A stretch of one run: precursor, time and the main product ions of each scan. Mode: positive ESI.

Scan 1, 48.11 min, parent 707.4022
184.0154 [1.00] 184.9943 [0.14] 186.0645 [0.01] 237.2334 [0.01] 266.2468 [0.04] 321.9671 [0.25] 333.3248 [0.25] 351.3302 [0.93] 352.1573 [0.01] 561.5279 [0.01] 566.5526 [0.07] 583.6165 [0.02] 587.5355 [0.01] 609.5413 [0.01] 688.7568 [0.02] 690.3133 [0.66]

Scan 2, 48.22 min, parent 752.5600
266.2686 [0.03] 361.2797 [0.16] 362.1910 [0.01] 363.3816 [0.04] 364.2727 [1.00] 365.1965 [0.04] 366.3028 [0.01] 388.3372 [0.01] 389.3115 [0.45] 390.2778 [0.10] 391.3257 [0.02] 392.3171 [0.60] 393.3748 [0.01] 512.3818 [0.01] 611.5873 [0.15] 734.5978 [0.25]

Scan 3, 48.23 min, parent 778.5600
184.0451 [0.02] 266.2517 [0.02] 292.2910 [0.02] 294.2868 [0.02] 295.3218 [0.02] 361.2916 [0.02] 364.2731 [0.38] 385.2937 [0.19] 386.2991 [0.38] 387.3005 [0.30] 388.3639 [0.01] 389.3322 [0.30] 390.3008 [0.81] 391.3419 [0.03] 392.3112 [0.88] 393.3040 [1.00] 394.2825 [0.49] 394.9026 [0.02] 415.3250 [0.23] 418.3199 [0.09] 510.3771 [0.01] 512.4077 [0.01] 636.7195 [0.01] 637.5980 [0.62] 638.2527 [0.02] 759.6046 [0.07] 760.6223 [0.48]

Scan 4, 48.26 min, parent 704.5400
95.0851 [0.01] 109.1010 [0.01] 121.1008 [0.01] 124.9997 [0.01] 135.1154 [0.01] 184.0726 [1.00] 185.0762 [0.09] 266.2833 [0.02] 267.2868 [0.03] 314.2747 [0.01] 339.2880 [0.17] 340.2914 [0.29] 341.2941 [0.19] 364.2592 [0.03] 365.2631 [0.05] 366.2653 [0.03]

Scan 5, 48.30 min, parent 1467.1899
706.5763 [0.03] 707.6354 [0.02] 719.6145 [0.03] 720.6306 [0.88] 721.6340 [0.90] 722.6241 [0.03] 723.7158 [0.01] 733.6764 [0.01] 734.6464 [0.16] 735.7290 [0.16] 745.8283 [0.03] 746.6527 [0.88] 747.6600 [1.00] 748.6754 [0.03] 749.7174 [0.03] 760.6797 [0.17] 761.7440 [0.16] 762.8962 [0.01] 806.7910 [0.01] 831.9569 [0.01] 832.8831 [0.01] 844.6947 [0.01] 845.5289 [0.01] 903.7267 [0.06] 904.7321 [0.11] 929.7347 [0.07] 930.7191 [0.08] 1408.2611 [0.14]

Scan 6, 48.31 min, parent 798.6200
184.0223 [1.00] 184.9970 [0.20] 185.9985 [0.04] 414.2603 [0.01] 657.5977 [0.07] 664.5145 [0.02] 675.5982 [0.02] 739.5150 [0.03] 755.5599 [0.24]

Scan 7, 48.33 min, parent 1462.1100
504.8044 [0.02] 692.7147 [0.02] 716.6270 [0.12] 718.7015 [1.00] 719.9697 [0.02] 720.6724 [0.10] 723.5659 [0.03] 730.7264 [0.05] 732.5989 [0.13] 742.7128 [0.07] 744.6737 [0.92] 746.6785 [0.27] 758.7375 [0.17] 760.6664 [0.03] 770.7693 [0.04] 786.7313 [0.02] 899.6696 [0.09] 901.5577 [0.08] 929.7664 [0.02] 941.9270 [0.02] 942.8575 [0.03] 1402.8212 [0.06] 1403.4836 [0.03] 1445.3669 [0.01] 1460.2737 [0.03]

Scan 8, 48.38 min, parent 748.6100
184.0198 [1.00] 185.0073 [0.27] 185.9994 [0.10] 364.2408 [0.16] 385.2627 [0.06] 730.5398 [0.03]

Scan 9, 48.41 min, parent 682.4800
264.2036 [0.37] 266.2450 [0.04] 279.2934 [0.07] 280.2404 [0.04] 283.2852 [0.05] 311.3235 [0.07] 345.2956 [0.04] 385.3787 [0.03] 411.3837 [0.03] 441.2880 [0.18] 442.2660 [0.31] 502.5144 [0.38] 520.5098 [0.12] 536.6265 [0.11] 537.5781 [0.04] 544.6532 [0.09] 546.8730 [0.04] 558.6874 [0.08] 562.5198 [1.00] 563.2320 [0.03] 570.5441 [0.04] 584.5073 [0.93] 595.0468 [0.06] 625.4938 [0.05] 626.5142 [0.21] 664.5739 [0.34] 665.5054 [0.50] 673.7814 [0.15]

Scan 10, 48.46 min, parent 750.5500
184.0230 [0.20] 185.0944 [0.07] 186.0181 [0.05] 187.1129 [0.01] 266.2462 [0.02] 359.2335 [0.12] 361.2555 [0.19] 364.2485 [1.00] 365.2133 [0.04] 366.2994 [0.02] 386.3550 [0.02] 387.2756 [0.44] 388.0624 [0.01] 390.2655 [0.73] 391.2974 [0.01] 392.2885 [0.46] 412.2895 [0.02] 484.3885 [0.01] 510.3735 [0.01] 609.5687 [0.14] 663.5638 [0.01] 707.5176 [0.20] 732.5516 [0.35]

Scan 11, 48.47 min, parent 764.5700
91.0539 [0.03] 93.0694 [0.03] 95.0853 [0.03] 102.1274 [0.30] 105.0695 [0.03] 107.0860 [0.02] 115.9102 [0.01] 119.0852 [0.03] 124.9994 [0.04] 131.0846 [0.02] 133.1006 [0.02] 159.1161 [0.01] 184.0727 [1.00] 185.0764 [0.22] 186.0771 [0.21] 187.0798 [0.04] 241.2222 [0.01] 261.7410 [0.01] 280.2981 [0.05] 308.3316 [0.02] 316.7816 [0.01] 337.1668 [0.01] 373.7704 [0.01] 378.2780 [0.02] 387.2866 [0.05] 495.2400 [0.02] 564.2123 [0.01] 659.2546 [0.01]

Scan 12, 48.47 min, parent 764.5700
184.0097 [0.56] 184.9994 [0.17] 186.0059 [0.13] 187.0417 [0.03] 280.2158 [0.03] 359.2499 [0.08] 361.3151 [0.01] 378.2616 [1.00] 379.2355 [0.02] 380.3176 [0.01] 387.2581 [0.41] 392.2919 [0.04] 404.2897 [0.07] 406.2798 [0.36] 524.3603 [0.01] 579.6292 [0.03] 609.6102 [0.01] 623.5261 [0.41] 624.2718 [0.01] 663.5202 [0.02] 705.5220 [0.02] 721.5092 [0.01] 746.5754 [0.22]

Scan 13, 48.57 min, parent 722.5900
124.9994 [0.01] 184.0726 [1.00] 185.0763 [0.26] 186.0771 [0.12]

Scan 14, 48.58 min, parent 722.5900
184.0423 [1.00] 185.0334 [0.32] 186.0722 [0.12] 359.2976 [0.04] 364.2928 [0.12] 607.4797 [0.01] 663.5275 [0.15] 704.6208 [0.03] 705.4898 [0.02]

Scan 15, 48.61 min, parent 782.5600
184.0063 [1.00] 355.2900 [0.01] 422.2895 [0.03] 496.3973 [0.02] 526.4235 [0.01] 599.4897 [0.16] 613.5826 [0.02] 627.5490 [0.30] 639.6087 [0.01] 640.7422 [0.02] 641.5714 [0.71] 642.5426 [0.01] 722.6735 [0.02] 723.5266 [0.79] 724.6199 [0.02]

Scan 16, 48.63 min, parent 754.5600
184.0079 [0.02] 294.2873 [0.01] 295.3666 [0.02] 361.2593 [0.15] 362.2650 [0.27] 363.2692 [0.17] 364.2599 [0.06] 365.2715 [0.07] 366.2626 [0.04] 389.3021 [0.02] 390.3113 [0.05] 391.3352 [0.03] 392.3054 [0.64] 393.2930 [1.00] 394.3015 [0.58] 612.7831 [0.01] 613.5810 [0.65] 614.2588 [0.02] 695.5192 [0.05] 711.6121 [0.02] 736.6149 [0.33]

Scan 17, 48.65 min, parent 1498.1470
704.6519 [0.31] 722.7255 [0.30] 723.9955 [0.33] 732.6559 [0.47] 735.7473 [0.36] 736.6765 [0.45] 738.5012 [0.20] 746.6879 [0.67] 748.0193 [0.29] 748.7140 [0.75] 749.7899 [0.54] 750.8654 [0.29] 751.7491 [0.29] 760.6888 [0.27] 761.7438 [0.21] 762.6725 [1.00] 763.7393 [0.32] 764.8000 [0.37] 766.6437 [0.27] 770.4354 [0.28] 780.5558 [0.19] 792.7880 [0.24] 794.7730 [0.20] 809.3337 [0.25] 947.6744 [0.24] 971.0173 [0.26] 978.9088 [0.24] 1133.8408 [0.20]

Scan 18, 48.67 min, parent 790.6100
184.0430 [0.77] 185.0263 [0.18] 186.0385 [0.06] 385.3230 [0.02] 404.2809 [0.01] 406.3299 [0.09] 550.3701 [0.01] 591.6573 [0.01] 604.9665 [0.02] 605.6080 [1.00] 606.5158 [0.02] 635.6154 [0.03] 649.5790 [0.25] 731.5639 [0.03] 747.5072 [0.07] 772.6320 [0.03]

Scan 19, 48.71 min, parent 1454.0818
482.4968 [0.03] 692.4971 [0.01] 693.8657 [0.03] 694.8723 [0.06] 707.1881 [0.08] 708.7267 [0.10] 719.6711 [0.09] 720.7145 [1.00] 721.5950 [0.08] 722.6749 [0.13] 732.6584 [0.04] 734.5981 [0.71] 735.6472 [0.11] 736.5397 [0.05] 746.6774 [0.05] 747.8015 [0.09] 748.7312 [0.21] 749.7950 [0.01] 761.7680 [0.06] 805.6656 [0.02] 858.6495 [0.01] 870.9276 [0.01] 878.5394 [0.02] 915.6183 [0.04] 916.6388 [0.02] 917.5472 [0.04] 931.4785 [0.01] 1395.2949 [0.09]

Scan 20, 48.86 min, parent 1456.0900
604.6603 [0.07] 693.7756 [0.07] 694.9017 [0.05] 703.7835 [0.07] 707.7755 [0.09] 719.7943 [0.02] 720.7770 [0.57] 721.7284 [1.00] 722.6979 [0.37] 724.7079 [0.06] 733.7875 [0.04] 734.6603 [0.31] 735.7233 [0.94] 736.6790 [0.37] 747.5879 [0.04] 749.5273 [0.17] 750.5759 [0.03] 751.6100 [0.06] 766.8724 [0.04] 879.7627 [0.04] 904.5944 [0.08] 905.7079 [0.05] 917.7740 [0.05] 928.8676 [0.03] 936.5549 [0.02] 1174.0398 [0.02] 1196.9756 [0.06] 1420.0537 [0.04]

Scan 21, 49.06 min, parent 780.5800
184.0317 [0.09] 294.2668 [0.02] 295.3417 [0.02] 361.3627 [0.02] 362.2850 [0.03] 363.3833 [0.02] 387.2724 [0.23] 388.2964 [0.42] 389.2922 [0.30] 390.2766 [0.03] 391.3073 [0.03] 392.2977 [0.67] 393.2919 [1.00] 394.3003 [0.55] 395.4172 [0.01] 418.3461 [0.08] 419.3157 [0.15] 420.3188 [0.09] 512.3796 [0.02] 600.6433 [0.01] 611.5729 [0.07] 637.5987 [0.02] 638.6119 [0.03] 639.6199 [0.49] 721.4948 [0.05] 761.6089 [0.01] 762.6020 [0.35] 763.2369 [0.02]

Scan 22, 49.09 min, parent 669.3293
277.3011 [0.07] 295.2519 [0.63] 312.2895 [0.01] 339.9678 [0.23] 529.3635 [0.01] 544.6388 [0.01] 557.4001 [0.09] 585.4576 [0.02] 595.4380 [0.01] 613.4480 [1.00] 650.6868 [0.03] 651.7241 [0.18] 652.3522 [0.61]

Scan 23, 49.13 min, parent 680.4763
184.0827 [0.08] 186.0813 [0.04] 297.3404 [0.05] 309.2563 [0.04] 323.1414 [0.04] 393.4205 [0.06] 395.3691 [0.08] 410.4283 [0.05] 494.3487 [0.06] 500.7125 [0.05] 522.7081 [0.05] 526.3606 [0.04] 537.5559 [0.09] 538.7533 [0.07] 539.6049 [0.62] 568.4620 [0.09] 575.5808 [0.06] 601.7155 [0.05] 606.5520 [0.06] 620.5837 [0.06] 623.6102 [0.19] 624.5245 [1.00] 625.2545 [0.05] 635.4202 [0.04] 638.8329 [0.04] 662.5960 [0.63] 663.4426 [0.41] 664.1428 [0.07]

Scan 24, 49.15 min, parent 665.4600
127.9642 [0.01] 184.0735 [0.01] 384.1414 [0.02] 439.2021 [0.06] 440.2050 [0.22] 441.2068 [0.20] 495.2650 [0.10] 496.2670 [0.68] 497.2697 [1.00] 552.3298 [0.16] 553.3320 [0.31] 609.3892 [0.03]

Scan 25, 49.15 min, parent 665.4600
552.3566 [0.06] 553.3528 [0.14] 607.4203 [0.01] 608.4489 [0.23] 609.4051 [1.00] 610.1719 [0.04]

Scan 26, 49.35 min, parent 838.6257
184.0066 [1.00] 184.9259 [0.04] 524.3944 [0.02] 554.4389 [0.02] 653.5998 [0.54] 654.6437 [0.04] 655.6649 [0.01] 777.7891 [0.01] 778.6113 [0.16] 779.5911 [0.07]

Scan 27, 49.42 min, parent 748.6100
184.0253 [1.00] 185.0223 [0.24] 186.0173 [0.08] 364.2605 [0.13] 385.2898 [0.06] 390.3050 [0.01] 705.5298 [0.01] 730.5208 [0.04]

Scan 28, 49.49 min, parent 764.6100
184.0201 [1.00] 184.9989 [0.28] 185.9982 [0.11] 378.2897 [0.07] 387.3203 [0.02] 525.4057 [0.01] 623.5237 [0.06] 746.6844 [0.02]

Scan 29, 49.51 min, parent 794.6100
184.0132 [0.81] 185.0206 [0.03] 508.4109 [0.02] 526.3600 [0.04] 611.6130 [0.01] 639.5753 [0.02] 652.6266 [0.02] 653.5660 [1.00] 654.2244 [0.03] 734.7776 [0.01] 735.5792 [0.16]

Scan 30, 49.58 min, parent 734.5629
184.0091 [1.00] 184.9137 [0.04] 294.3104 [0.18] 478.3244 [0.01] 496.3559 [0.01] 593.5820 [0.02]

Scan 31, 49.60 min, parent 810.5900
184.0349 [0.28] 185.0386 [0.01] 605.5857 [0.01] 625.5698 [0.01] 627.5938 [0.18] 751.5427 [1.00] 752.3350 [0.04]

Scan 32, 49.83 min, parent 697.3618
305.2779 [0.17] 323.3011 [1.00] 340.0174 [0.21] 641.5057 [0.03] 679.1915 [0.04] 680.3290 [0.75]

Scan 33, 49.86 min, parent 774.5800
184.0350 [1.00] 185.0167 [0.11] 186.0316 [0.02] 385.2558 [0.03] 390.2763 [0.12] 414.2742 [0.03] 481.2154 [0.01] 510.4760 [0.01] 633.5847 [0.12] 651.5696 [0.03] 731.5480 [0.39] 732.5356 [0.02] 756.5910 [0.02]

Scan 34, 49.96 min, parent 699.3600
280.2721 [0.01] 305.2633 [0.14] 306.3369 [0.05] 307.3114 [0.05] 323.2990 [0.74] 324.3240 [0.29] 325.3192 [0.35] 340.0316 [0.08] 341.0229 [0.06] 342.0305 [0.16] 643.5999 [0.02] 681.4963 [0.11] 682.3565 [1.00] 682.9577 [0.02]

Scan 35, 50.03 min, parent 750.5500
184.0144 [0.06] 185.0302 [0.03] 186.0594 [0.02] 266.2460 [0.03] 359.2328 [0.12] 361.2642 [0.19] 364.2414 [1.00] 365.2115 [0.06] 366.2384 [0.02] 386.3013 [0.02] 387.2795 [0.46] 387.9580 [0.02] 390.2658 [0.80] 390.9095 [0.03] 392.2639 [0.47] 393.0131 [0.02] 414.2656 [0.02] 510.3698 [0.01] 609.5846 [0.15] 663.3969 [0.01] 707.5322 [0.23] 732.5770 [0.35]

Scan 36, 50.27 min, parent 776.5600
184.0373 [0.28] 184.9990 [0.04] 186.0332 [0.01] 294.2932 [0.02] 385.2889 [0.38] 387.3039 [0.04] 390.2950 [0.11] 391.4135 [0.01] 392.2849 [1.00] 392.8907 [0.04] 577.5687 [0.01] 591.6034 [0.04] 634.5865 [0.02] 635.5955 [0.06] 732.5656 [0.08] 733.5623 [0.11] 758.6009 [0.18]

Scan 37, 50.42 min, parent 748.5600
184.0530 [0.23] 185.0177 [0.05] 186.0349 [0.02] 364.2784 [0.14] 385.2857 [0.05] 390.3843 [0.01] 605.6273 [0.08] 606.6244 [0.13] 607.6064 [1.00] 608.2849 [0.04] 730.5449 [0.02]

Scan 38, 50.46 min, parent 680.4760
143.0860 [0.03] 183.9967 [0.09] 185.0111 [0.04] 209.0688 [0.03] 305.2967 [0.03] 309.2867 [0.04] 311.2491 [0.71] 312.1611 [0.03] 323.3112 [0.19] 340.0645 [0.05] 341.2257 [0.03] 342.2574 [0.03] 369.3861 [0.17] 370.3852 [0.09] 474.3800 [0.07] 500.4615 [0.04] 537.4819 [0.09] 539.6331 [0.04] 568.3588 [0.07] 580.4755 [0.03] 606.4325 [0.03] 620.4484 [0.06] 623.4236 [0.07] 624.4049 [1.00] 645.4129 [0.05] 661.9294 [0.04] 662.6065 [0.43] 663.5226 [0.27]

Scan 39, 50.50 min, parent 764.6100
184.0149 [1.00] 185.0000 [0.27] 186.0075 [0.11] 378.2740 [0.04] 387.2391 [0.02] 623.4982 [0.06] 746.6253 [0.01] 764.6135 [0.01]

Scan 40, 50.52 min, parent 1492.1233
605.5963 [0.38] 704.7239 [0.13] 706.6669 [0.05] 718.7424 [0.06] 720.7445 [0.11] 730.8789 [0.03] 732.7115 [0.65] 734.7478 [0.15] 746.6414 [1.00] 747.6205 [0.15] 748.6858 [0.05] 758.6682 [0.14] 760.7100 [0.81] 762.7352 [0.04] 771.7266 [0.04] 772.7423 [0.17] 774.6625 [0.17] 786.7703 [0.03] 788.7457 [0.18] 789.7050 [0.06] 831.7107 [0.03] 888.1230 [0.04] 915.7465 [0.03] 929.8215 [0.12] 943.7788 [0.11] 972.0583 [0.10] 972.9136 [0.07] 1433.2438 [0.15]

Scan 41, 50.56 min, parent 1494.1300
605.6521 [0.04] 606.6709 [0.10] 607.6775 [0.03] 706.6600 [0.29] 720.6992 [0.10] 721.6938 [0.04] 732.5623 [0.39] 733.6501 [0.16] 734.6064 [0.95] 735.7709 [0.05] 746.6753 [0.17] 747.6484 [0.11] 748.6957 [0.23] 760.6277 [1.00] 761.6979 [0.17] 762.6406 [0.40] 774.6276 [0.15] 775.7446 [0.05] 776.7018 [0.08] 788.6398 [0.44] 789.7303 [0.08] 802.6776 [0.08] 917.7219 [0.07] 943.8218 [0.05] 945.7441 [0.03] 971.7178 [0.05] 972.7225 [0.08] 1435.1249 [0.13]

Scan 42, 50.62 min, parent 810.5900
184.0157 [1.00] 184.9922 [0.03] 524.4031 [0.01] 526.4308 [0.01] 625.5449 [0.04] 627.5536 [0.12] 655.6253 [0.13] 669.6718 [0.04] 750.5830 [0.05] 751.5491 [0.67] 752.5367 [0.02] 793.6015 [0.02]

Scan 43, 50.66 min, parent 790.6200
184.0305 [1.00] 185.0382 [0.27] 186.0421 [0.09] 385.2827 [0.04] 406.3310 [0.12] 506.3353 [0.02] 525.4892 [0.01] 526.4994 [0.01] 605.5955 [0.40] 606.6702 [0.01] 649.6856 [0.07] 747.6604 [0.02] 772.6087 [0.02]

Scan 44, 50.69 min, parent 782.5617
184.0066 [1.00] 184.8241 [0.02] 391.3648 [0.01] 392.3135 [0.01] 393.3362 [0.01] 394.3311 [0.01] 418.3043 [0.01] 419.3931 [0.01] 496.3156 [0.02] 526.4424 [0.01] 577.5269 [0.01] 599.5106 [0.11] 613.6582 [0.04] 627.5616 [0.14] 639.6068 [0.03] 640.6526 [0.08] 641.6125 [0.54] 722.5962 [0.02] 723.5092 [0.66] 724.5558 [0.01] 764.6621 [0.02]

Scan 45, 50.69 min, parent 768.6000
95.0852 [0.02] 109.1009 [0.01] 119.0851 [0.01] 120.9656 [0.06] 124.9991 [0.01] 164.0076 [0.12] 184.0726 [1.00] 185.0767 [0.02] 203.1781 [0.01] 341.3033 [0.10] 605.5470 [0.09] 627.5308 [0.16] 725.5042 [0.01]

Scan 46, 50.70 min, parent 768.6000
184.0145 [0.13] 341.2988 [0.01] 627.5607 [1.00] 628.4448 [0.02] 645.5806 [0.01] 709.5708 [0.03] 725.5483 [0.21]

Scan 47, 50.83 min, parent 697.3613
209.1369 [0.01] 305.2824 [0.19] 323.3051 [1.00] 339.9863 [0.25] 678.7841 [0.01] 680.2618 [0.79] 680.9991 [0.02]

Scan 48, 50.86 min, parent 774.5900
184.0493 [1.00] 185.0249 [0.06] 186.1069 [0.02] 385.2920 [0.04] 390.2700 [0.12] 510.4083 [0.01] 605.6158 [0.03] 631.5877 [0.01] 632.6182 [0.02] 633.6111 [0.22] 731.5275 [0.14] 756.6719 [0.02]

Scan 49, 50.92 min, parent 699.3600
209.2154 [0.01] 305.3278 [0.08] 306.3398 [0.07] 307.3351 [0.03] 321.2462 [0.01] 324.3190 [0.27] 325.2911 [0.43] 340.0228 [0.10] 341.0809 [0.05] 342.1010 [0.11] 592.6931 [0.01] 600.3790 [0.02] 605.9412 [0.01] 680.9413 [0.05] 682.3506 [1.00] 683.3015 [0.02]

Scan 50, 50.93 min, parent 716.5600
184.0029 [0.08] 280.2587 [0.01] 325.2622 [0.05] 339.2651 [0.26] 353.2849 [0.04] 364.2496 [0.13] 378.2715 [1.00] 392.2840 [0.22] 575.5343 [0.04] 698.5806 [0.19]

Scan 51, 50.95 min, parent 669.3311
181.1721 [0.02] 277.2755 [0.07] 283.3386 [0.04] 295.2547 [0.68] 311.2469 [0.04] 312.2670 [0.02] 339.9653 [0.21] 387.2811 [0.01] 473.3001 [0.05] 501.4022 [0.02] 527.4149 [0.01] 529.4316 [0.07] 544.5967 [0.03] 545.5445 [0.03] 557.4468 [0.07] 595.4262 [0.04] 612.5330 [0.08] 613.4643 [0.53] 650.5450 [0.05] 652.0447 [1.00] 652.8860 [0.03] 661.0964 [0.01]

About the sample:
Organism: Homo sapiens
Mass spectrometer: LTQ Orbitrap Velos
Preparation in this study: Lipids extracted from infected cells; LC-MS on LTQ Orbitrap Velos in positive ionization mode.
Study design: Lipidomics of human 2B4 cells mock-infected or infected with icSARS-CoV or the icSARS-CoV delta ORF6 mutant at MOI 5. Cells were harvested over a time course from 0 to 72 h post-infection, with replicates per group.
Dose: MOI 5
Method: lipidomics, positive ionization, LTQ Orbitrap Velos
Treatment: mock infection
Material: cells
Strain: 2B4
Time: 24 h post-infection
Title: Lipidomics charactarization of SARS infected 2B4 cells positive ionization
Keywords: proteomics
